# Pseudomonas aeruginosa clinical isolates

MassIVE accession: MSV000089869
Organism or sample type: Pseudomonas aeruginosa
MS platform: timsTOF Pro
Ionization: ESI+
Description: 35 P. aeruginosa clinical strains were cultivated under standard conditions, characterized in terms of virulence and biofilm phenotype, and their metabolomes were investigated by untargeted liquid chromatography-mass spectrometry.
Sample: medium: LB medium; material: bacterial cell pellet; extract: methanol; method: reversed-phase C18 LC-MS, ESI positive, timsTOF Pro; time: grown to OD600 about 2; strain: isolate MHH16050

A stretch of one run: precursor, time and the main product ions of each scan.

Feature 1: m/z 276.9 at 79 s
56.8[13];
60.8[5];
70.7[2];
74.7[2];
84.6[100];
84.6[5];
85.6[3];
85.6[8];
98.5[3];
101.5[2];
102.4[21];
116.3[4];
129.2[4];
130.2[29];
130.3[2];
143.2[4];
147.2[3];
148.1[27];
161.1[2];
167.0[3];
171.0[2];
190.9[4];
194.9[4];
212.9[2];
240.8[7]

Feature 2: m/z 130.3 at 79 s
51.9[2];
55.8[4];
56.8[9];
57.8[2];
69.7[8];
70.7[3];
72.7[4];
83.6[16];
84.6[12];
84.6[100];
85.6[3];
86.6[14];
114.4[4];
130.3[7]

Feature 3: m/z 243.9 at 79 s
70.7[100];
71.7[5];
72.7[3];
84.6[8];
84.6[8];
115.4[2];
129.3[4];
130.2[20];
147.1[29];
185.0[5];
208.8[6];
226.9[2];
243.9[4]

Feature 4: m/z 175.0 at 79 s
55.8[3];
56.8[11];
68.7[2];
69.7[3];
70.7[100];
71.7[4];
84.6[7];
84.6[28];
85.6[3];
87.6[2];
112.4[69];
113.4[25];
114.3[7];
115.4[3];
116.3[5];
130.3[8];
158.1[4];
159.1[9]

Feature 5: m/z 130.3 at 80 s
56.8[11];
69.7[3];
70.7[4];
72.7[7];
83.6[7];
84.6[6];
84.6[100];
85.6[4];
86.6[11];
87.6[2];
114.4[4];
130.3[11]

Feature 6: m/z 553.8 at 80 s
60.8[55];
70.7[8];
74.7[60];
84.6[100];
84.6[8];
101.5[33];
102.4[58];
105.4[26];
106.4[10];
112.4[13];
126.3[17];
127.2[9];
140.2[25];
197.9[8];
198.9[21];
202.9[9];
202.9[46];
215.9[92];
216.9[30];
230.8[54];
233.9[22];
255.8[22];
285.9[11];
304.0[17];
321.1[23];
335.1[8];
429.0[10];
553.8[9]

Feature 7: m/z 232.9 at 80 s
55.8[14];
55.8[16];
56.8[11];
70.7[88];
72.7[100];
74.7[13];
84.6[15];
84.6[19];
87.6[13];
88.6[9];
99.0[7];
101.4[20];
103.9[3];
115.4[45];
116.3[12];
118.3[29];
127.3[11];
133.2[31];
145.1[3];
147.2[4];
147.2[4];
152.1[17];
155.1[4];
156.1[3];
169.0[5];
197.9[4];
224.9[3];
232.9[3]

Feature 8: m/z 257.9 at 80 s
56.8[4];
70.7[4];
84.6[55];
84.6[100];
85.6[5];
86.6[6];
101.5[5];
102.4[14];
104.5[2];
110.4[4];
111.4[3];
112.4[3];
129.2[6];
129.3[88];
130.3[40];
139.2[3];
147.2[27];
155.1[7];
157.1[13];
167.1[2];
194.9[6];
198.9[10];
213.9[4];
221.9[2];
222.9[4];
239.9[4];
240.9[8];
257.9[27]

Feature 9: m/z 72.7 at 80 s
53.8[10];
55.8[100];
56.8[40];
57.8[90];
58.7[4];
58.9[3];
72.7[44]

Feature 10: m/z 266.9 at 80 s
56.8[6];
70.7[2];
72.7[2];
74.7[2];
81.6[5];
82.6[4];
83.6[20];
84.6[32];
84.6[6];
93.5[13];
95.5[3];
102.4[2];
110.4[100];
111.4[3];
112.4[4];
156.1[33];
166.0[12];
176.0[13];
203.9[3];
220.9[26];
221.9[4];
248.8[10];
266.9[6]

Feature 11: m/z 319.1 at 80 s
56.8[7];
70.7[5];
74.7[6];
82.6[13];
83.6[8];
84.6[46];
84.6[10];
89.6[100];
90.6[5];
102.4[4];
110.4[5];
120.3[7];
120.3[7];
127.3[5];
128.3[8];
130.3[4];
138.2[2];
155.1[19];
166.0[16];
172.0[8];
182.9[30];
185.0[7];
199.9[20];
211.9[3];
212.9[13];
229.9[21];
230.8[12];
301.0[2]

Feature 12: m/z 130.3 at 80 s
55.8[2];
56.8[15];
67.7[7];
68.7[2];
69.7[8];
70.7[6];
72.7[5];
83.6[2];
84.6[4];
84.6[100];
85.6[3];
86.6[14];
114.4[4];
130.3[8]

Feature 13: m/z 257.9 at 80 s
56.8[8];
84.6[51];
84.6[100];
85.6[3];
86.6[8];
101.5[4];
102.4[12];
110.4[3];
112.4[3];
129.2[3];
129.3[83];
130.3[39];
131.2[3];
139.2[2];
139.2[4];
147.2[30];
155.1[2];
157.1[15];
194.9[10];
198.9[4];
222.9[4];
239.9[3];
240.9[8];
257.9[25]

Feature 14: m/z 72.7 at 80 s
53.8[7];
55.8[67];
56.8[27];
56.8[5];
57.8[100];
58.8[3];
72.7[49]

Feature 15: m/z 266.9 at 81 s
56.8[12];
68.7[2];
72.7[2];
81.6[3];
82.6[8];
83.6[23];
84.6[34];
93.5[8];
95.5[7];
102.4[4];
110.4[100];
111.4[6];
156.1[48];
157.1[3];
166.0[10];
176.0[26];
177.0[2];
203.9[7];
220.9[34];
221.9[2];
248.8[13];
249.8[2];
266.9[8]

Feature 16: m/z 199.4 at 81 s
56.8[18];
60.8[17];
67.7[29];
68.7[20];
70.7[41];
71.7[22];
72.7[16];
84.6[24];
84.6[100];
99.5[98];
110.4[37];
110.4[31];
112.4[19];
113.3[30];
118.3[14];
128.2[26];
137.2[4];
155.1[7];
184.9[5]

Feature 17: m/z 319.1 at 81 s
56.8[21];
74.7[7];
82.6[7];
83.6[8];
84.6[61];
89.6[100];
90.6[6];
94.5[4];
101.5[6];
102.4[3];
110.4[3];
118.3[6];
120.3[11];
120.3[13];
128.3[4];
140.2[5];
148.1[3];
155.1[13];
156.1[3];
157.1[3];
166.0[24];
172.0[10];
182.9[33];
199.9[17];
211.9[5];
212.9[15];
229.9[14];
230.8[14]

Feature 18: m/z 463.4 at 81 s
56.8[19];
70.7[99];
72.7[4];
74.7[8];
82.6[5];
82.6[15];
84.6[4];
84.6[36];
99.5[13];
102.4[4];
127.3[40];
128.3[5];
128.3[3];
129.3[18];
130.2[5];
130.3[12];
147.2[11];
190.9[31];
218.8[14];
225.9[15];
233.9[5];
243.9[100];
244.9[9];
257.9[3];
315.1[4];
398.7[32];
399.7[4];
463.4[44]

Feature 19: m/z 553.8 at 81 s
60.8[61];
70.7[16];
74.7[59];
84.6[100];
84.6[12];
101.5[32];
102.4[50];
105.4[20];
106.4[13];
112.4[12];
126.3[19];
140.2[30];
145.1[15];
163.0[11];
197.9[11];
198.9[13];
202.9[49];
215.9[83];
216.9[35];
216.9[13];
230.8[52];
231.8[11];
233.9[37];
255.8[14];
257.9[33];
304.0[26];
318.0[12];
321.1[24]

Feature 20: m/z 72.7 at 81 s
55.8[84];
56.8[23];
57.8[100];
72.7[38]

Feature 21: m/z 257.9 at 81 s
56.8[9];
67.7[5];
84.6[54];
84.6[100];
86.6[6];
101.5[2];
102.4[12];
112.4[3];
129.2[4];
129.3[63];
130.3[36];
139.2[4];
139.2[3];
140.2[2];
147.2[20];
157.1[9];
167.0[2];
167.1[3];
194.9[11];
221.9[2];
222.9[6];
239.9[3];
240.9[7];
257.9[17]

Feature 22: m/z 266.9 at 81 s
56.8[8];
70.7[2];
81.6[8];
82.6[6];
83.6[20];
84.6[51];
84.6[2];
93.5[7];
95.5[10];
110.4[100];
111.4[4];
139.2[2];
148.1[2];
156.1[63];
157.1[3];
166.0[8];
176.0[21];
203.9[4];
220.9[28];
221.9[4];
248.8[9];
266.9[6]

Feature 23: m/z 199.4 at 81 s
56.8[14];
58.8[10];
67.7[31];
70.7[34];
71.7[40];
72.7[12];
83.6[12];
84.6[20];
84.6[100];
85.6[12];
93.5[11];
99.5[82];
110.4[15];
112.4[13];
118.3[14];
128.2[15];
155.1[5];
155.1[4];
156.1[5];
166.0[5]

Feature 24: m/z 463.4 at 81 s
56.8[15];
70.7[94];
71.7[4];
74.7[3];
82.6[3];
82.6[8];
84.6[9];
84.6[31];
99.5[14];
100.5[3];
102.4[4];
110.4[3];
127.3[25];
129.3[12];
130.3[9];
147.2[15];
190.9[37];
191.9[5];
218.8[13];
225.9[12];
243.9[100];
244.9[10];
251.9[4];
257.9[3];
315.1[3];
398.7[17];
399.7[4];
463.4[41]

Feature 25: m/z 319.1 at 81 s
56.8[9];
70.7[5];
74.7[4];
82.6[14];
83.6[11];
84.6[43];
84.6[6];
89.6[100];
101.5[5];
102.4[7];
110.4[10];
112.4[4];
118.3[5];
120.3[5];
120.3[14];
130.2[4];
138.2[5];
155.1[8];
156.1[4];
166.0[17];
172.0[12];
182.9[30];
199.9[13];
211.9[4];
212.9[21];
229.9[17];
230.8[19];
247.9[5]

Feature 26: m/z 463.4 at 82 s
56.8[11];
70.7[46];
71.7[2];
74.7[3];
82.6[6];
84.6[3];
84.6[19];
99.5[6];
118.3[3];
127.3[16];
129.3[7];
130.3[4];
147.2[15];
190.9[24];
191.9[2];
202.9[2];
218.8[12];
225.9[9];
233.9[3];
243.9[100];
244.9[11];
257.9[4];
315.1[3];
371.4[2];
398.7[13];
399.7[4];
463.4[35]

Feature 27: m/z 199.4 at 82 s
55.8[13];
56.8[15];
58.8[20];
67.7[45];
69.7[12];
70.7[29];
71.7[33];
72.7[20];
84.6[16];
84.6[57];
85.6[22];
95.5[27];
99.5[100];
112.4[25];
113.3[30];
118.3[16];
155.1[5];
177.0[3];
183.9[3]

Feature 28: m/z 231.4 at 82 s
55.8[12];
56.8[25];
70.7[100];
71.7[6];
71.7[4];
72.7[30];
74.7[28];
82.6[6];
84.6[23];
84.6[56];
99.0[7];
99.5[20];
110.4[5];
118.3[9];
127.3[6];
129.3[4];
130.3[4];
151.1[4];
152.1[3]

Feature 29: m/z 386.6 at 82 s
70.7[46];
84.6[60];
85.6[4];
110.4[4];
111.4[3];
111.4[3];
118.3[3];
129.3[48];
130.3[7];
147.1[2];
148.1[2];
156.1[5];
166.0[2];
169.0[3];
176.0[4];
181.0[4];
187.0[100];
188.0[9];
200.0[8];
253.9[3];
257.9[4];
267.9[6];
288.9[2];
386.6[2]

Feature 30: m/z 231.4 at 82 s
55.8[12];
56.8[35];
67.7[8];
70.7[100];
71.7[7];
72.7[50];
74.7[24];
84.6[24];
84.6[50];
85.6[5];
99.0[2];
99.5[13];
110.4[5];
110.4[5];
118.3[8];
127.3[10];
130.3[6]

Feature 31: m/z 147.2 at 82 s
54.8[2];
56.8[6];
69.7[3];
74.7[12];
74.7[2];
82.6[5];
84.6[26];
84.6[100];
85.6[5];
85.6[13];
86.6[5];
130.2[2];
130.3[3]

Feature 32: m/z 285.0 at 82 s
56.8[18];
68.7[11];
70.7[79];
84.6[66];
85.6[11];
98.5[12];
108.4[12];
110.4[13];
115.4[10];
116.3[19];
126.3[13];
129.3[13];
136.2[15];
137.2[11];
138.2[14];
139.2[11];
155.1[32];
181.0[77];
207.9[14];
208.9[100];
225.9[44];
226.9[17];
226.9[14];
250.9[41];
251.9[12];
266.9[15];
267.9[31];
285.0[45]

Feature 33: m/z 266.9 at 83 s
56.8[12];
61.8[3];
68.7[4];
70.7[5];
72.7[6];
81.6[6];
83.6[26];
84.6[54];
84.6[3];
85.6[3];
86.6[3];
93.5[10];
95.5[10];
104.4[6];
110.4[100];
111.4[2];
133.2[5];
150.1[10];
156.1[66];
157.1[5];
166.0[4];
176.0[17];
177.0[5];
203.9[3];
220.9[23];
221.9[4];
248.8[14];
266.9[4]

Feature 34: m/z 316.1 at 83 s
60.8[5];
70.7[19];
72.7[7];
83.6[7];
84.6[100];
84.6[14];
85.6[6];
86.6[5];
101.5[24];
118.3[4];
128.3[12];
129.2[27];
129.3[7];
130.2[7];
130.3[5];
143.2[18];
143.2[5];
146.2[15];
147.2[4];
154.1[3];
171.0[12];
182.9[4];
187.0[3];
202.9[5];
212.9[4];
239.8[5];
240.8[9];
243.9[3]

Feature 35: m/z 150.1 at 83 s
46.8[2];
56.8[72];
61.8[100];
74.7[13];
74.7[8];
84.6[5];
85.6[3];
87.5[18];
102.4[17];
104.4[40];
105.4[3];
133.2[26];
134.2[3]

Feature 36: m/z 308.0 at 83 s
56.8[13];
59.8[24];
70.7[5];
72.7[9];
76.6[75];
80.6[5];
84.6[100];
84.6[4];
85.6[5];
87.5[6];
88.5[6];
116.3[12];
118.3[4];
130.2[34];
131.2[6];
131.2[5];
142.1[10];
142.1[3];
144.1[11];
162.0[33];
163.0[4];
170.0[3];
176.9[13];
178.9[17];
190.9[3];
214.8[4];
230.8[7];
232.8[8]

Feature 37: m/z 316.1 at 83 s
56.8[5];
60.8[6];
70.7[17];
72.7[4];
84.6[100];
84.6[11];
85.6[5];
86.6[6];
101.5[47];
118.3[7];
126.3[9];
128.3[26];
129.2[41];
129.3[10];
130.2[8];
143.2[29];
143.2[4];
146.2[26];
147.1[3];
147.2[4];
155.1[3];
171.0[36];
182.9[5];
187.0[3];
198.9[3];
199.9[2];
202.9[4];
239.8[7]

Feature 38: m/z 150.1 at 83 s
56.8[81];
57.8[3];
61.8[100];
62.7[2];
74.7[12];
74.7[5];
84.6[6];
85.6[4];
87.5[16];
102.4[19];
104.4[46];
133.2[21]

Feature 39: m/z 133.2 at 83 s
53.8[12];
59.8[18];
61.8[63];
62.1[5];
71.6[36];
72.6[25];
73.6[4];
75.6[7];
77.6[6];
85.5[13];
85.6[11];
85.6[6];
86.6[83];
87.5[100];
90.1[5];
91.5[6];
107.4[5];
133.2[5]

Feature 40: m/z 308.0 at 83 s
56.8[9];
59.8[31];
70.7[4];
72.7[9];
76.6[97];
80.6[7];
84.6[100];
84.6[7];
85.6[6];
87.5[9];
88.5[5];
102.4[8];
112.4[4];
114.3[4];
116.3[7];
130.2[48];
142.1[12];
144.1[6];
147.1[3];
153.1[3];
162.0[40];
170.0[6];
176.9[14];
178.9[22];
184.9[3];
186.9[3];
230.8[4];
232.8[9]

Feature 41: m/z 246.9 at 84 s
55.8[18];
56.8[3];
57.8[4];
69.7[4];
70.7[4];
72.7[100];
73.7[3];
84.6[5];
84.6[9];
86.6[39];
87.6[2];
118.3[43];
119.3[3];
130.2[5];
130.3[2];
133.2[6];
148.1[4]

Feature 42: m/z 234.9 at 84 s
56.8[1];
70.7[19];
72.7[6];
81.6[4];
82.6[11];
83.6[9];
84.6[2];
93.5[6];
110.4[56];
111.4[3];
118.3[6];
121.3[2];
129.3[2];
138.2[3];
162.1[7];
166.0[7];
206.9[8];
216.9[4];
234.9[100]

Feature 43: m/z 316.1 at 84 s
56.8[7];
70.7[14];
72.7[4];
83.6[6];
84.6[100];
84.6[16];
85.6[4];
86.6[3];
101.5[27];
118.3[3];
126.3[5];
128.3[10];
129.2[22];
129.3[7];
130.2[4];
143.2[17];
143.2[4];
146.2[13];
148.1[2];
155.1[3];
171.0[16];
172.0[2];
187.0[2];
216.9[4];
239.8[5]

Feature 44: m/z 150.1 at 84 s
56.8[90];
59.8[2];
61.8[100];
62.7[3];
71.6[3];
74.7[16];
74.7[6];
84.6[6];
85.6[3];
87.5[16];
102.4[22];
104.4[42];
105.4[2];
133.2[18]

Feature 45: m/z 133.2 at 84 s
53.8[9];
56.8[6];
57.8[5];
58.8[5];
61.8[61];
69.7[22];
70.7[4];
71.6[18];
72.6[11];
77.6[11];
85.6[4];
86.6[100];
87.5[72];
87.6[13];
88.5[3];
91.5[5];
133.2[11]

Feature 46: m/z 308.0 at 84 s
56.8[11];
59.8[14];
70.7[3];
72.7[4];
76.6[100];
80.6[3];
84.6[87];
84.6[9];
85.6[7];
85.6[3];
86.5[3];
86.6[9];
102.4[4];
116.3[12];
130.2[35];
131.2[6];
142.1[13];
144.1[10];
145.1[2];
162.0[39];
163.0[4];
170.0[8];
176.9[8];
178.9[30];
230.8[4];
232.8[6];
234.8[2];
244.8[2]

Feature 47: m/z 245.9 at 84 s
55.8[13];
56.8[3];
57.8[4];
69.7[4];
70.7[13];
72.7[100];
84.6[7];
84.6[11];
86.6[68];
116.3[4];
118.3[43];
130.2[4];
133.2[10];
148.1[4]

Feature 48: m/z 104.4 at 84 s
45.9[8];
46.8[9];
56.8[34];
60.8[18];
61.8[100];
62.1[2];
77.6[7];
95.5[6];
104.5[25]

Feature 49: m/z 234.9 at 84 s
56.8[3];
70.7[38];
72.7[5];
81.6[12];
82.6[25];
83.6[26];
84.6[3];
93.5[14];
98.5[3];
110.4[98];
111.4[4];
121.3[3];
123.3[2];
129.3[3];
138.2[4];
162.1[12];
166.0[9];
206.9[10];
216.9[6];
234.9[100]

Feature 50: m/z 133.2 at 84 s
56.8[6];
57.8[2];
58.8[3];
59.8[3];
61.8[24];
69.7[23];
70.7[2];
71.6[7];
72.6[2];
85.6[6];
86.6[100];
87.5[23];
87.6[6];
133.2[4]

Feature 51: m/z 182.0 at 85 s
65.7[16];
77.6[25];
84.6[2];
91.5[64];
92.5[5];
95.5[19];
105.4[9];
107.4[19];
118.3[3];
119.3[40];
120.3[3];
121.3[2];
123.3[60];
124.3[5];
136.2[100];
137.2[9];
147.1[14];
165.0[8];
166.0[3]
